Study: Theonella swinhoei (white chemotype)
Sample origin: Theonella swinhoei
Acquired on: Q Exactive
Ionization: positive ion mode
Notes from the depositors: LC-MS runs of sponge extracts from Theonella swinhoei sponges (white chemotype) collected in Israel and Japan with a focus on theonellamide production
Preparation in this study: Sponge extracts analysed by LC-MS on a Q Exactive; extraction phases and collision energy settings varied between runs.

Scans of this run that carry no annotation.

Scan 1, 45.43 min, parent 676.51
233.1745|999, 341.3047|463, 307.2628|272, 291.2147|243, 367.2687|167
234.1776|143, 309.2268|139, 227.2007|135, 342.3076|132, 251.1837|117
425.3101|114, 621.4199|108, 349.2583|107, 215.1636|107, 299.0612|102
563.3771|96, 505.3329|94, 447.2952|84, 267.2687|65, 288.2897|65
359.0283|62, 323.2574|61, 191.1431|61, 193.1435|60, 231.1593|59
308.2667|57, 381.2963|56, 259.2417|55

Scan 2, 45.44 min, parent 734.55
341.3046|999, 342.3079|247, 267.2679|229, 285.2785|79, 268.2713|50
249.2575|35, 343.3102|29

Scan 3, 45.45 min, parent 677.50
175.1329|999, 233.1746|475, 157.1223|411, 149.0234|210, 341.3047|163
307.2625|126, 227.2003|116, 176.1364|100, 173.1327|97, 563.3766|91
291.2172|90, 159.1380|88, 621.4179|82, 234.1781|76, 505.3351|72
299.0616|70, 447.2930|69, 171.1383|59, 173.1174|59, 309.2290|57
389.2502|57, 367.2684|57, 251.1848|55, 247.2056|50, 255.2324|45
158.1256|42, 191.1432|42, 342.3083|42

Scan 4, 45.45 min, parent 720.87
342.3080|999, 341.3047|914, 343.3109|198, 175.1327|138, 267.2678|124
268.2710|106, 285.2780|103, 286.2820|100, 149.0233|71, 233.1745|68
227.2004|55, 249.2576|48, 157.1223|38, 213.1846|36, 151.1484|29
250.2615|25, 307.2623|23

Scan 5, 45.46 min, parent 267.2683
57.0707|999, 95.0860|788, 71.0863|771, 81.0705|553, 85.1018|386
67.0550|378, 69.0706|322, 109.1016|290, 83.0862|273, 97.1017|237
55.0551|166, 96.0813|67, 123.1170|66, 111.1171|65, 96.0894|57
98.9846|56, 72.0896|56, 85.0654|47, 58.0741|45, 82.0738|42
86.1050|36, 89.0602|36, 110.1045|30, 93.0704|29, 59.0499|29
68.0584|23, 137.1328|23, 84.0895|21

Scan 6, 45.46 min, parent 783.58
393.2971|999, 413.2658|459, 394.3004|267, 227.2004|192, 414.2690|140
175.1329|124, 301.1407|112, 361.1923|81, 213.1848|74, 233.1745|61
341.3052|55, 281.1719|45, 228.2038|37, 411.3615|31, 307.2627|28
395.3052|27, 417.2552|24, 302.1445|20

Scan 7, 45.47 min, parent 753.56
227.2005|999, 393.2971|406, 175.1329|264, 394.3009|137, 228.2038|135
233.1745|133, 157.1223|95, 341.2364|91, 341.3032|57, 397.2606|56
291.2160|29, 176.1367|28, 307.2638|28, 159.1381|26, 342.2415|23
359.2481|22, 621.4185|22, 342.3082|21, 395.3048|20, 675.4161|20

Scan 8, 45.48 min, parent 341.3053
57.0707|999, 71.0863|874, 85.1017|567, 95.0861|354, 57.0343|288
81.0705|282, 83.0862|202, 109.1016|195, 69.0707|191, 97.1016|170
67.0550|145, 341.3038|135, 55.0550|83, 123.1170|80, 58.0741|63
89.0603|61, 72.0896|57, 103.0758|53, 99.1170|28, 92.0452|27
285.2770|24, 111.1170|24, 86.1051|23, 131.1060|21

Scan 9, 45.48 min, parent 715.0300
341.3045|999, 267.2678|126, 285.2784|113, 175.1328|46, 249.2573|32
227.2003|30, 233.1745|22, 151.1481|20

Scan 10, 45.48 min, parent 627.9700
227.2003|999, 355.0695|721, 175.1328|623, 285.0092|439, 233.1744|322
299.0612|316, 359.0279|273, 223.0634|247, 356.0699|227, 228.2037|155
270.2790|154, 225.0426|142, 270.3148|138, 357.0677|117, 341.3048|101
286.0097|101, 360.0283|92, 300.0617|85, 291.2157|73, 621.4183|69
307.2624|67, 176.1362|62, 268.9777|56, 563.3752|50, 234.1778|47
447.2932|47, 224.0644|46, 287.0071|45

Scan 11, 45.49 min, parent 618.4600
227.2004|999, 255.2316|986, 199.1692|895, 171.1379|671, 256.2350|138
228.2038|128, 175.1329|119, 200.1725|89, 172.1412|58, 233.1748|47
157.1223|46, 130.1592|30, 310.3101|29

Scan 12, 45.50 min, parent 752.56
393.2970|999, 227.2004|998, 175.1329|432, 394.3001|303, 233.1747|219
341.2367|173, 157.1223|161, 341.3035|145, 397.2624|110, 176.1363|45
359.2472|43, 342.3081|43, 255.2314|43, 159.1379|40, 307.2628|40
323.2260|40, 395.3084|39, 291.2162|38, 281.1717|38, 416.1468|37
675.4142|36, 199.1691|33, 234.1782|33, 342.2419|31, 357.2083|31
309.2270|30, 356.2115|30, 173.1173|28

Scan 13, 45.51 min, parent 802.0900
413.2657|999, 301.1407|270, 167.0338|227, 357.2087|102, 414.2691|97
168.0372|63, 175.1330|42, 189.0155|41, 341.3038|40, 227.2001|40
341.2381|39, 171.0051|31, 375.2195|29, 339.1966|25, 233.1747|23
307.2632|23, 505.2268|21, 441.2968|21, 358.2106|21

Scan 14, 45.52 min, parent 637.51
227.2004|999, 255.2317|897, 199.1693|877, 171.1379|703, 256.2351|199
228.2040|179, 200.1726|137, 172.1412|86, 175.1331|75, 149.0234|67
233.1750|28, 157.1222|28

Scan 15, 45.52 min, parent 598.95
175.1330|999, 149.0234|742, 597.4330|503, 157.1224|439, 233.1748|368
299.0611|292, 357.2083|281, 341.3048|213, 341.9919|210, 300.0622|200
352.3560|178, 242.2843|165, 227.2007|155, 177.0547|142, 133.0859|138
255.2313|130, 316.0142|113, 301.0591|112, 176.1367|105, 563.3755|105
306.1021|104, 321.1075|102, 342.9914|102, 350.0897|98, 167.0555|95
375.2205|91, 150.0266|87, 344.9856|86

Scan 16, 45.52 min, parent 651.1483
175.1329|999, 233.1746|434, 157.1222|391, 227.2004|252, 341.3047|251
149.0233|171, 171.1378|148, 307.2629|146, 176.1364|95, 359.0280|95
291.2162|95, 159.1379|92, 309.2780|73, 299.0607|66, 173.1174|63
285.0093|63, 234.1778|58, 318.9211|55, 199.1691|53, 355.0691|51
309.2270|50, 362.1433|49, 367.2694|47, 158.1257|47, 169.0257|47
291.2788|46, 231.1146|43, 563.3763|43

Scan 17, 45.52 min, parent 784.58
393.2971|999, 413.2658|432, 394.3004|278, 175.1330|141, 414.2690|128
301.1403|126, 227.2004|103, 341.3046|94, 361.1921|92, 411.3607|84
213.1850|68, 233.1752|64, 395.3066|38, 307.2628|35, 281.1709|33
362.1955|26, 412.3643|25, 228.2032|23, 302.1445|21

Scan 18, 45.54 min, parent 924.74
341.3047|999, 430.2466|747, 358.1949|739, 195.0838|599, 356.2121|476
433.2459|474, 431.2467|355, 238.0243|313, 357.2090|285, 359.1999|253
342.3080|241, 389.1596|222, 338.1985|219, 302.1330|198, 435.2411|194
343.1708|168, 415.2356|165, 386.2268|157, 241.0213|149, 486.2749|146
267.2679|130, 390.1658|128, 489.2722|125, 434.2491|121, 339.1988|120
374.2217|119, 412.2374|117, 193.0683|115

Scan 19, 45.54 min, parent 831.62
411.3616|999, 361.1922|936, 175.1329|371, 341.3045|310, 417.2553|249
356.2116|248, 362.1963|202, 233.1743|170, 413.2675|167, 441.2970|145
219.1744|137, 307.2630|135, 305.1302|131, 208.9729|108, 357.2084|108
338.1974|104, 227.2003|82, 374.2208|80, 299.0614|71, 342.3074|63
418.2583|59, 301.1410|57, 430.2464|49, 339.1977|45, 249.0671|45
442.2999|41, 291.2159|41, 323.2569|41

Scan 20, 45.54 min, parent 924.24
341.3046|999, 430.2484|543, 358.1947|531, 431.2530|375, 195.0838|337
433.2457|336, 356.2121|307, 357.2136|288, 238.0242|229, 342.3079|227
430.2125|209, 389.1597|186, 338.1964|180, 486.2747|166, 359.1999|164
415.2353|147, 489.2720|136, 267.2679|135, 302.1328|134, 413.2353|127
386.2268|123, 412.2374|120, 374.1537|110, 339.1981|110, 435.2410|109
241.0215|108, 462.1888|90, 343.1707|86

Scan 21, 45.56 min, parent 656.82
175.1329|999, 298.3101|674, 233.1745|452, 157.1223|408, 227.2005|374
341.3049|366, 149.0232|355, 299.3129|150, 291.2162|123, 342.3074|123
307.2620|101, 176.1365|99, 159.1382|87, 299.0612|75, 234.1779|71
621.4152|64, 309.2268|61, 228.2037|61, 173.1174|58, 251.1853|51
267.2677|51, 447.2929|50, 425.3099|46, 149.1326|45, 563.3759|43
349.2586|43, 158.1258|41, 137.1328|41

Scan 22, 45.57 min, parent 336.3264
95.0861|999, 81.0705|897, 69.0706|798, 83.0862|770, 109.1016|683
97.1017|558, 67.0550|399, 135.1169|305, 123.1170|291, 55.0551|280
57.0707|278, 121.1014|265, 100.0762|261, 71.0863|206, 93.0704|200
111.1172|194, 107.0860|191, 133.1012|185, 149.1325|165, 114.0917|155
147.1168|145, 97.0653|133, 161.1326|128, 111.0807|126, 119.0859|116
137.1323|114, 319.2987|110, 128.1075|97

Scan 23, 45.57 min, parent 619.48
227.2003|999, 199.1692|924, 255.2315|792, 171.1378|559, 228.2039|157
256.2351|147, 200.1726|142, 175.1328|74, 172.1413|59, 275.2733|44
310.3105|43, 157.1223|35, 233.1737|30, 293.2836|27, 312.3267|27
135.1171|24

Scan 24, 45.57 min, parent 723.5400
175.1329|999, 227.2004|884, 199.1691|537, 233.1744|499, 255.2316|489
157.1223|426, 171.1378|330, 341.3046|310, 213.1847|185, 307.2637|165
413.2656|149, 228.2036|126, 283.2630|123, 176.1361|113, 343.3101|105
159.1378|103, 679.4597|103, 342.3069|102, 621.4161|93, 291.2159|92
365.3229|88, 234.1777|78, 505.3323|76, 447.2949|73, 563.3752|73
356.2094|72, 173.1177|58, 389.2501|44

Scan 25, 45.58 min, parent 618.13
227.2004|999, 199.1692|909, 255.2316|703, 171.1379|512, 228.2038|105
200.1727|80, 256.2350|78, 130.1591|61, 175.1328|57, 310.3097|42
172.1411|37, 275.2733|30, 293.2834|25, 157.1225|25, 233.1745|25

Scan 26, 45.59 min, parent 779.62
167.0338|999, 175.1328|898, 233.1747|495, 241.1806|172, 227.2002|166
341.3040|162, 259.1893|134, 307.2627|126, 621.4175|118, 184.0734|118
679.4579|114, 168.0373|111, 291.2151|108, 299.0610|106, 176.1363|95
737.5016|49, 234.1785|48, 242.1827|45, 367.2685|45, 389.2510|43
447.2902|38, 255.2313|38, 359.0298|38, 225.0424|38, 355.0700|37
173.1169|33, 349.2596|33, 309.2268|32

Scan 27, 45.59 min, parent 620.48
227.2004|999, 199.1692|898, 255.2316|633, 171.1379|459, 228.2038|181
200.1726|138, 256.2351|137, 172.1413|59, 175.1329|55, 310.3106|49
312.3257|48, 275.2731|38, 293.2832|31, 233.1745|30, 157.1225|27
135.1169|21, 229.2070|20

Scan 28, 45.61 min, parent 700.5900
149.0233|999, 312.3257|165, 341.3048|138, 355.0697|130, 359.0280|126
285.0094|108, 299.0614|96, 167.0338|95, 150.0266|89, 175.1329|59
223.0635|43, 342.3071|39, 225.0427|35, 233.1747|33, 157.1223|22

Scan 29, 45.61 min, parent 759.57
356.2114|999, 175.1329|726, 341.3045|663, 412.2375|502, 357.2106|476
233.1745|402, 338.1988|376, 374.2219|325, 413.2377|208, 227.2003|205
157.1223|202, 401.2836|168, 293.9925|168, 375.2223|152, 342.3083|143
339.1989|143, 312.0030|125, 307.2628|117, 271.0105|101, 184.0733|90
629.5279|90, 291.2157|82, 358.2142|79, 176.1363|74, 167.0337|73
159.1382|70, 299.0609|66, 267.2681|65

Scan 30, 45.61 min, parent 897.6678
377.1874|999, 175.1330|473, 227.2004|419, 433.2501|349, 341.3048|329
378.1898|238, 157.1223|223, 321.1251|214, 233.1744|199, 430.2480|190
133.0860|189, 149.0232|186, 356.2120|184, 357.2099|165, 307.2632|132
299.0609|127, 434.2538|117, 431.2470|112, 359.0270|98, 310.3107|85
338.1996|79, 135.1171|78, 375.2203|77, 167.0556|72, 374.2220|69
342.3073|68, 285.0092|63, 159.1378|61

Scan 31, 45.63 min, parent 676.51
175.1329|999, 233.1745|468, 157.1223|347, 149.0233|264, 341.3052|192
307.2628|150, 173.1326|115, 176.1364|95, 159.1379|87, 291.2134|82
227.2005|82, 309.2271|67, 234.1779|63, 621.4196|60, 447.2905|60
505.3353|59, 367.2691|57, 563.3766|56, 173.1173|54, 342.3069|50
251.1845|48, 389.2484|44, 299.0615|44, 158.1257|44, 191.1427|40
674.3325|40, 323.2574|35, 215.1636|35

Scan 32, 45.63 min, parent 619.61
227.2005|999, 199.1693|913, 255.2317|542, 171.1380|379, 228.2039|164
200.1726|121, 256.2353|93, 175.1330|77, 310.3107|57, 312.3257|52
172.1414|44, 275.2729|34, 233.1743|33, 293.2833|33, 157.1224|29
135.1169|24, 130.1592|23, 149.1324|21

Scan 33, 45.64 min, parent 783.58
393.2970|999, 413.2656|450, 411.3612|365, 175.1329|360, 394.3005|266
341.3045|229, 361.1925|227, 233.1746|187, 227.2005|152, 301.1410|128
414.2691|116, 412.3658|91, 417.2562|87, 362.1969|65, 307.2623|61
357.2083|51, 563.3757|49, 737.5004|48, 213.1848|47, 234.1780|43
447.2910|43, 505.3329|41, 621.4155|41, 679.4645|40, 291.2158|39
281.1713|37, 241.2149|35, 389.2503|34

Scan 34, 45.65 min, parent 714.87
341.3045|999, 175.1328|325, 227.2003|194, 149.0233|190, 233.1743|159
267.2678|123, 157.1223|121, 285.2787|119, 307.2621|65, 176.1361|35
354.3363|35, 249.2573|35, 291.2149|34, 159.1377|32, 621.4163|24
173.1172|23, 299.0616|22, 234.1781|20

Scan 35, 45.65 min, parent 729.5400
399.2951|999, 341.3046|915, 233.1745|856, 338.3413|537, 401.2870|489
237.1694|401, 307.2629|374, 400.2975|368, 227.2003|208, 207.0713|207
342.3080|205, 291.2160|204, 311.2939|185, 339.3441|167, 629.5295|146
370.2998|144, 299.0613|137, 361.2815|133, 267.2679|132, 312.3254|119
402.2932|117, 234.1779|108, 308.2670|102, 359.0285|100, 430.2482|97
238.1696|96, 370.8014|94, 356.2112|89

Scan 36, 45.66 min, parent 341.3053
57.0707|999, 71.0863|864, 85.1017|556, 95.0861|416, 81.0705|288
57.0344|270, 69.0707|213, 83.0860|209, 341.3033|162, 97.1017|160
109.1015|155, 67.0550|132, 89.0604|66, 103.0758|64, 111.1171|41
58.0740|36, 86.1052|34, 72.0896|29, 123.1170|29, 99.1173|27
55.0552|26, 92.0437|24, 225.8743|21

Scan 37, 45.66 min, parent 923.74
341.3044|999, 358.1949|804, 430.2494|606, 195.0837|488, 433.2454|356
356.2122|351, 430.2115|330, 431.2458|326, 389.1596|264, 238.0241|255
357.2094|237, 342.3081|208, 359.1996|204, 486.2742|202, 302.1332|195
338.1960|184, 386.2269|179, 374.1539|163, 415.2348|152, 489.2708|148
267.2675|147, 412.2375|139, 413.2364|125, 343.1713|123, 193.0679|123
462.1881|122, 241.0208|118, 390.1659|112

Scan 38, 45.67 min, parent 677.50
175.1328|999, 233.1745|442, 157.1223|423, 149.0233|220, 341.3044|184
307.2627|170, 227.2002|163, 176.1362|102, 291.2133|95, 505.3338|95
173.1325|92, 621.4151|88, 159.1380|83, 447.2939|79, 563.3762|77
389.2502|71, 299.0620|59, 309.2273|58, 173.1172|55, 234.1782|55
171.1376|52, 342.3075|51, 367.2674|49, 259.2417|46, 247.2051|45
251.1849|44, 288.2893|43, 359.0270|42

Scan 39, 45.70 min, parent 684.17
175.1330|999, 149.0233|659, 359.0282|599, 312.3257|534, 310.3101|516
233.1746|480, 341.3047|477, 227.2005|399, 157.1223|370, 285.0096|311
355.0692|273, 255.2318|243, 225.0427|228, 299.0613|205, 171.1379|198
327.1953|188, 293.2837|174, 307.2622|173, 275.2729|167, 313.3287|146
360.0284|139, 256.2350|137, 223.0635|135, 324.3255|129, 356.2110|121
291.2163|102, 149.1324|101, 163.1480|98

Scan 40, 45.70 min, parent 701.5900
149.0233|999, 312.3257|130, 150.0266|102, 167.0338|91, 355.0693|80
341.3046|78, 359.0278|77, 285.0092|68, 299.0611|57, 175.1329|39
223.0634|30, 356.0702|27, 342.3077|25, 225.0429|25, 313.3287|22
360.0284|22

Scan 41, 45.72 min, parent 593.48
227.2005|999, 199.1693|900, 228.2039|175, 200.1726|128, 175.1329|32
285.0094|32, 284.2944|20

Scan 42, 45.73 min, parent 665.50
175.1329|999, 233.1745|455, 157.1223|373, 255.2316|306, 359.0283|285
227.2004|275, 171.1380|225, 199.1692|167, 149.0234|136, 176.1362|119
307.2630|111, 308.0923|101, 159.1380|98, 291.2160|94, 563.3765|93
234.1779|72, 341.3044|68, 505.3333|67, 285.0089|64, 354.3376|64
621.4169|59, 251.1849|58, 495.2656|56, 447.2944|56, 225.0436|56
309.2294|55, 256.2347|55, 173.1173|54

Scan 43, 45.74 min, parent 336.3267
95.0860|999, 81.0705|867, 69.0706|829, 83.0861|747, 97.1017|670
109.1015|653, 67.0550|422, 100.0762|322, 123.1170|304, 57.0707|291
121.1014|288, 55.0551|286, 135.1169|285, 93.0704|226, 107.0860|209
71.0863|208, 114.0916|175, 133.1014|175, 111.1171|171, 97.0653|150
137.1325|149, 149.1326|145, 111.0809|141, 147.1167|141, 119.0858|137
109.0763|132, 319.2994|118, 161.1325|111

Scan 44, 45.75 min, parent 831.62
411.3617|999, 361.1921|413, 175.1329|305, 407.3311|265, 356.2112|204
341.3047|190, 219.1743|170, 441.2965|168, 233.1745|167, 307.2629|153
413.2669|144, 417.2543|115, 208.9726|95, 362.1954|85, 338.2003|79
305.1292|68, 227.2001|67, 357.2086|58, 442.3006|56, 374.2222|54
408.3331|53, 299.0612|52, 439.3407|50, 389.3200|49, 217.1591|48
301.1413|48, 323.2581|46, 414.2691|42

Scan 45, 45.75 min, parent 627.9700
227.2003|999, 355.0694|763, 175.1328|599, 285.0093|438, 299.0614|341
233.1745|303, 359.0278|282, 356.0699|259, 223.0634|251, 225.0427|143
228.2038|129, 357.0681|122, 286.0093|101, 360.0285|95, 341.3043|92
300.0624|77, 307.2623|73, 270.2791|65, 270.3147|59, 268.9780|59
291.2167|54, 176.1361|47, 361.0267|47, 309.2270|44, 224.0641|42
283.2622|41, 310.3099|41, 505.3346|39

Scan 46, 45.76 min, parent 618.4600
227.2004|999, 199.1692|905, 255.2316|630, 171.1379|431, 310.3101|229
275.2729|172, 175.1329|144, 293.2835|138, 228.2039|116, 200.1725|92
135.1168|86, 256.2351|81, 149.1324|70, 233.1744|66, 157.1222|65
311.3141|45, 172.1413|39, 163.1481|39, 128.1071|39, 130.1590|33
177.1637|31, 139.1116|27, 276.2760|26, 142.1225|25, 137.1326|24
149.0238|23, 133.0862|22, 156.1382|21

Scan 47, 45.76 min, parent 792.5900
175.1329|999, 233.1745|496, 255.2316|267, 341.3044|226, 307.2628|203
184.0732|193, 311.2930|131, 197.1534|130, 167.0339|129, 291.2162|117
227.2004|106, 176.1363|83, 299.0617|78, 234.1778|77, 359.0267|72
737.4990|63, 349.2587|57, 679.4586|56, 173.1173|56, 429.2525|56
563.3763|56, 323.2574|54, 356.2113|51, 308.2667|51, 621.4164|50
363.9395|49, 251.1846|49, 523.4728|49

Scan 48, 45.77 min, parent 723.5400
175.1328|999, 227.2004|710, 199.1690|450, 413.2664|443, 233.1745|434
157.1223|407, 255.2317|341, 171.1380|284, 283.2628|249, 341.3047|201
307.2626|184, 213.1848|139, 301.1405|135, 414.2705|113, 159.1378|112
176.1366|104, 335.3045|100, 505.3301|89, 291.2151|88, 621.4153|83
228.2035|80, 173.1178|79, 309.2264|79, 679.4558|78, 563.3740|74
356.2109|72, 367.2684|69, 342.3079|68

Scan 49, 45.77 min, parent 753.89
227.2004|999, 393.2971|238, 175.1329|215, 228.2038|122, 233.1746|112
157.1223|88, 394.3006|81, 341.2360|70, 341.3033|44, 307.2633|38
397.2606|36, 291.2163|29, 679.4615|24, 621.4152|24, 159.1380|23
505.3357|23, 652.4241|21, 176.1364|21, 563.3775|21

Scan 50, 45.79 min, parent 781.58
393.2971|999, 413.2660|500, 361.1923|372, 175.1329|364, 233.1746|139
167.0337|127, 341.3051|116, 417.2560|116, 301.1406|101, 227.2003|94
307.2628|86, 357.2076|75, 362.1948|69, 425.1372|54, 255.2306|51
305.1281|48, 269.2476|44, 176.1364|24, 299.0619|23, 291.2147|22
171.1375|22, 342.3073|20, 485.2551|20

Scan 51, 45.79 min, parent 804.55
413.2660|999, 414.2690|307, 301.1406|281, 357.2082|121, 175.1329|113
227.2005|88, 341.3045|81, 307.2627|63, 302.1443|59, 233.1744|55
415.2720|51, 189.0160|48, 447.3235|44, 375.2178|42, 171.0051|42
413.3169|37, 358.2107|36, 339.1978|29, 429.3724|28, 299.0616|21
356.2133|21, 505.2247|20
